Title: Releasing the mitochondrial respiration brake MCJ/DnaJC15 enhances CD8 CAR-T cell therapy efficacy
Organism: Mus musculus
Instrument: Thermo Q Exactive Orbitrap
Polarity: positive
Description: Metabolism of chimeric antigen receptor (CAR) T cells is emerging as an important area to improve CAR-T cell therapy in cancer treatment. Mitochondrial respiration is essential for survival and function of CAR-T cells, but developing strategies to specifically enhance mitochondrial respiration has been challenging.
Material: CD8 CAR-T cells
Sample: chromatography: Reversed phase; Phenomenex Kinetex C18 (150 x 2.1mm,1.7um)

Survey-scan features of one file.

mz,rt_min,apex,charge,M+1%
646.957,2.55,5.6e4,2,40
485.356,2.56,4.5e5,2,50
487.834,2.56,1.5e5,2,52
322.295,2.56,1.3e5,-,-
327.251,2.56,1.5e5,1,24
580.416,2.56,1.4e5,2,60
350.326,2.56,8.8e4,-,-
465.820,2.56,1.6e5,-,-
305.269,2.56,1.2e5,1,17
624.442,2.56,9.8e4,-,-
463.343,2.57,5.0e5,2,51
582.894,2.57,4.5e4,2,61
83.060,2.57,2.3e5,-,-
602.931,2.57,6.6e4,-,-
283.224,2.57,4.0e4,-,-
89.507,2.58,9.8e5,-,-
441.330,2.58,4.1e5,2,52
443.807,2.58,2.2e5,2,57
372.347,2.58,1.4e5,1,20
466.322,2.58,9.0e4,-,-
90.008,2.58,4.9e4,-,-
558.403,2.58,1.6e5,1,21
538.868,2.58,7.1e4,-,-
419.316,2.58,3.8e4,-,-
270.279,2.59,8.2e5,1,16
421.794,2.59,1.8e5,2,46
820.602,2.59,1.7e5,1,42
628.195,2.59,8.9e4,1,52
864.626,2.59,6.6e4,1,41
478.322,2.59,4.8e4,-,-
228.232,2.59,4.4e4,-,-
517.357,2.59,4.3e4,-,-
604.907,2.59,4.0e4,2,60
424.272,2.59,3.8e4,2,66
581.419,2.59,3.7e4,-,-
85.076,2.59,3.2e5,-,-
83.061,2.59,2.9e5,-,-
99.055,2.59,2.6e5,-,-
128.118,2.59,1.1e5,-,-
111.092,2.59,6.1e4,-,-
